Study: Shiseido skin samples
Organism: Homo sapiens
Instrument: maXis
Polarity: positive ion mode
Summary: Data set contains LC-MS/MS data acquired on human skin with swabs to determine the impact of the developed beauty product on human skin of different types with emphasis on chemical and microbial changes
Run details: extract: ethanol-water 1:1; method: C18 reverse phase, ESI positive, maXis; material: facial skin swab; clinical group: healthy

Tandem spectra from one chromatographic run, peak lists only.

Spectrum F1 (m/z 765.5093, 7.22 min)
{"mz_array": [233.0623, 305.0354, 307.1744, 356.2635, 388.8485, 392.7707, 421.1520, 548.3160, 564.3927, 589.4449, 592.8395, 639.3698, 647.4072, 648.3328, 650.7702, 655.0643, 710.8300, 716.7010, 722.8832, 747.3759, 753.4999, 763.4478], "intensity_array": [61, 60, 42, 47, 55, 62, 46, 40, 40, 63, 60, 53, 83, 43, 63, 62, 42, 76, 100, 51, 65, 58]}

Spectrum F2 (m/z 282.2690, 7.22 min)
{"mz_array": [81.0623, 97.0639, 114.0900, 125.1304, 149.1293, 177.1597, 202.0471, 240.2693, 261.2391, 263.8855, 265.2543, 266.2500], "intensity_array": [36, 57, 90, 51, 70, 23, 28, 78, 50, 40, 77, 100]}

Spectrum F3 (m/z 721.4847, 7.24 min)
{"mz_array": [117.0889, 183.0445, 193.1245, 243.1122, 251.0770, 295.8646, 309.2744, 346.2805, 365.2767, 381.1736, 422.0719, 449.8285, 486.9277, 522.3916, 525.2915, 556.6625, 580.7422, 650.7020, 718.7656, 719.0395, 719.4537, 719.5595], "intensity_array": [100, 65, 96, 65, 60, 50, 52, 79, 92, 69, 81, 64, 91, 86, 54, 80, 53, 66, 60, 82, 78, 74]}

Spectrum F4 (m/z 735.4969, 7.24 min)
{"mz_array": [107.9633, 114.0658, 193.9385, 243.1331, 349.1654, 369.0307, 409.1871, 498.6861, 524.7715, 537.3144, 598.3565, 615.4452, 616.4637, 617.2226, 639.3631, 663.9207, 665.2880, 679.2125, 700.5126, 702.8237, 717.6677, 732.5158], "intensity_array": [82, 100, 53, 44, 56, 56, 68, 53, 58, 40, 49, 46, 51, 41, 55, 37, 59, 64, 50, 63, 41, 47]}

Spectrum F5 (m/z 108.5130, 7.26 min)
{"mz_array": [108.0535], "intensity_array": [100]}

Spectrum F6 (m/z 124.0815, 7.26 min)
{"mz_array": [124.0872], "intensity_array": [100]}

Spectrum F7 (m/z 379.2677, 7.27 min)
{"mz_array": [216.9313, 250.0867, 251.0882, 254.0361, 293.6786, 371.2015, 376.7676, 377.2395], "intensity_array": [8, 100, 47, 14, 7, 55, 10, 24]}

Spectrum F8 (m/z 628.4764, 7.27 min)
{"mz_array": [175.0947, 219.1604, 221.1129, 268.1338, 301.2722, 309.2783, 311.2946, 311.3743, 321.2118, 353.2206, 368.9746, 372.4158, 379.2950, 418.3568, 459.2651, 545.4156, 547.4149, 580.5778, 581.3620, 611.4655, 613.4821, 622.8858], "intensity_array": [43, 51, 100, 63, 42, 37, 63, 43, 34, 78, 44, 36, 40, 47, 53, 42, 37, 49, 37, 64, 56, 57]}

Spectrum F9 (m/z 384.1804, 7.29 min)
{"mz_array": [108.9806, 143.0077, 259.0600, 314.8421, 327.0030, 382.3162], "intensity_array": [21, 70, 70, 69, 100, 69]}

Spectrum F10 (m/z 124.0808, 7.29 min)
{"mz_array": [92.2474], "intensity_array": [100]}

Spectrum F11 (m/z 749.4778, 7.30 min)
{"mz_array": [231.2130, 238.1623, 256.2302, 269.1582, 284.8473, 299.1544, 312.3081, 337.0969, 487.2847, 495.2185, 514.3214, 521.2895, 521.3775, 541.2706, 591.6541, 610.2127, 654.1707, 695.4467, 696.7230, 735.2267, 746.5593, 747.4995], "intensity_array": [71, 55, 78, 65, 100, 56, 77, 61, 61, 75, 65, 79, 57, 97, 69, 57, 69, 69, 79, 58, 93, 73]}

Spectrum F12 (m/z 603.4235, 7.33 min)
{"mz_array": [131.1060, 255.9749, 271.9215, 293.8484, 313.1702, 329.1921, 334.9827, 344.8001, 396.0609, 417.8496, 443.2655, 513.2838, 533.0281, 584.9659, 601.4273], "intensity_array": [100, 45, 72, 71, 36, 47, 49, 94, 75, 88, 70, 76, 59, 75, 25]}

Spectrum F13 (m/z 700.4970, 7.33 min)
{"mz_array": [147.1048, 148.0992, 181.0831, 199.1718, 211.2101, 255.2307, 256.2363, 257.2348, 281.1675, 311.2910, 312.2882, 386.2780, 387.3083, 399.2350, 408.1297, 411.7230, 463.8281, 504.2794, 622.9716, 634.7513, 638.4335, 697.9745], "intensity_array": [10, 9, 7, 7, 5, 100, 9, 5, 7, 5, 7, 7, 5, 8, 7, 6, 9, 6, 9, 6, 7, 7]}

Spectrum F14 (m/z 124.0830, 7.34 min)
{"mz_array": [123.0906, 124.0375, 124.0859], "intensity_array": [12, 24, 100]}

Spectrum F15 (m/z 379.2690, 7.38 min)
{"mz_array": [262.1388, 268.8326, 294.8622, 319.2494, 348.2771, 352.8572, 359.8750], "intensity_array": [100, 74, 76, 49, 83, 69, 84]}

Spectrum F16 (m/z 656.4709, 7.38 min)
{"mz_array": [103.0722, 115.0727, 145.1067, 189.1110, 197.1110, 206.0880, 239.1443, 255.2315, 256.2401, 257.2321, 311.2975, 351.9030, 402.9528, 443.2842, 495.5121, 518.9971, 548.7592, 599.4521, 605.3756, 626.3434, 636.4398, 653.4247], "intensity_array": [29, 19, 25, 17, 30, 39, 41, 100, 52, 24, 18, 22, 31, 28, 35, 19, 23, 20, 18, 23, 24, 18]}

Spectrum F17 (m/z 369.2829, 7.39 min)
{"mz_array": [106.0490, 196.0278, 219.0534, 227.1205, 313.1581, 332.8856, 367.2856], "intensity_array": [38, 34, 31, 13, 24, 19, 100]}

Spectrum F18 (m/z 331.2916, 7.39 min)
{"mz_array": [83.0179, 117.0693, 134.0137, 145.0939, 150.9411, 248.2117, 256.9708, 295.2447, 302.1606, 314.2931, 315.2836], "intensity_array": [56, 48, 39, 70, 9, 50, 47, 61, 100, 54, 48]}

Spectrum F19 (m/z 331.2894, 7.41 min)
{"mz_array": [113.0235, 135.0863, 209.2499, 217.1921, 224.9136, 266.9465, 283.8926, 295.1991, 312.8710, 329.1966], "intensity_array": [72, 58, 100, 18, 61, 62, 21, 100, 75, 88]}

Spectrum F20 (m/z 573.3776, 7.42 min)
{"mz_array": [147.1059, 177.0881, 247.9858, 255.2223, 255.2406, 256.2300, 287.8952, 311.2902, 312.9001, 345.1812, 382.2773, 419.3574, 451.4325, 512.7571, 523.9606, 528.5217, 538.4978, 539.4883, 540.5007, 555.3846, 570.4095, 571.3361], "intensity_array": [100, 44, 92, 47, 53, 48, 78, 62, 49, 52, 66, 51, 44, 49, 47, 48, 82, 80, 48, 45, 80, 51]}

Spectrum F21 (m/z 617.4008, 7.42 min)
{"mz_array": [89.0593, 103.0516, 117.0904, 148.1234, 160.0807, 168.9319, 179.1114, 195.1393, 237.1713, 255.2425, 310.1740, 337.1783, 372.3593, 449.2325, 466.3131, 470.2639, 499.9220, 521.8151, 564.8242, 596.5400, 614.8939, 615.4287], "intensity_array": [50, 44, 100, 51, 14, 14, 24, 56, 67, 66, 41, 66, 14, 33, 59, 53, 50, 60, 35, 83, 28, 75]}

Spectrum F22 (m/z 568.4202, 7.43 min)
{"mz_array": [103.0760, 133.0831, 133.9489, 177.1120, 255.2294, 256.2388, 257.2391, 305.2460, 306.0441, 311.2967, 337.2051, 369.2438, 369.8678, 443.8849, 465.1434, 519.2581, 546.0244, 546.0681, 551.4172, 552.4365, 555.9261, 556.1547], "intensity_array": [7, 5, 4, 7, 100, 26, 8, 7, 5, 4, 4, 4, 5, 3, 2, 9, 4, 6, 9, 6, 4, 4]}

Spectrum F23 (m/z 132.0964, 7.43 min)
{"mz_array": [86.0934, 111.0233, 115.9605], "intensity_array": [95, 100, 56]}

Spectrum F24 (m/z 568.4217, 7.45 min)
{"mz_array": [103.0708, 113.1285, 174.0228, 208.2026, 255.2309, 256.1178, 256.2310, 257.2554, 262.1723, 309.8923, 337.1063, 343.1099, 391.1552, 404.9680, 472.2604, 502.7441, 532.3527, 536.9937, 565.3598], "intensity_array": [9, 8, 2, 5, 100, 3, 18, 8, 2, 5, 7, 7, 5, 7, 5, 5, 7, 9, 5]}

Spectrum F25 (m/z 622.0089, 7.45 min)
{"mz_array": [167.9327, 227.9236, 247.9303, 248.9069, 250.9106, 270.9348, 311.2942, 313.2963, 351.9628, 373.9727, 383.1474, 393.9669, 468.5304, 472.8724, 475.9813, 478.0116, 520.7391, 540.0228, 540.1679, 580.8360, 581.9455, 620.3922], "intensity_array": [39, 37, 31, 35, 26, 33, 43, 33, 29, 35, 26, 31, 33, 26, 29, 29, 41, 49, 31, 39, 27, 100]}

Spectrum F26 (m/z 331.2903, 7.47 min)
{"mz_array": [115.0327, 117.0737, 149.0693, 224.0374, 253.2618, 269.1398, 308.8913, 313.2881, 314.2014], "intensity_array": [78, 67, 18, 100, 99, 40, 86, 78, 68]}

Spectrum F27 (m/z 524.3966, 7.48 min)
{"mz_array": [93.0709, 147.1039, 173.1386, 189.0712, 219.1264, 228.9991, 244.1057, 252.8793, 255.2323, 256.2426, 267.1218, 311.2981, 326.2126, 393.8171, 395.4873, 409.1536, 409.7891, 412.7773, 437.3357, 469.2798, 471.8057, 507.4030], "intensity_array": [11, 13, 10, 13, 7, 7, 10, 6, 100, 12, 9, 10, 8, 8, 14, 10, 9, 6, 11, 8, 8, 12]}

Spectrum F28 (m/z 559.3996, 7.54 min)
{"mz_array": [133.0161, 176.0346, 184.8902, 191.1259, 207.9975, 291.2424, 311.2886, 346.0672, 360.8461, 408.8536, 413.0677, 461.2956, 524.9926, 532.2992, 539.3585], "intensity_array": [17, 70, 66, 24, 63, 100, 45, 44, 64, 71, 67, 17, 63, 58, 64]}

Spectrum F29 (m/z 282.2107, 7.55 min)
{"mz_array": [194.9243, 241.8891, 263.9108, 265.2108], "intensity_array": [95, 100, 48, 62]}

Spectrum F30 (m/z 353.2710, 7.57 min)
{"mz_array": [89.0530, 131.0826, 201.0490, 268.1371, 314.0009, 321.1493, 322.1029, 325.1393, 331.3002, 349.3017], "intensity_array": [33, 25, 29, 8, 5, 31, 38, 32, 100, 33]}
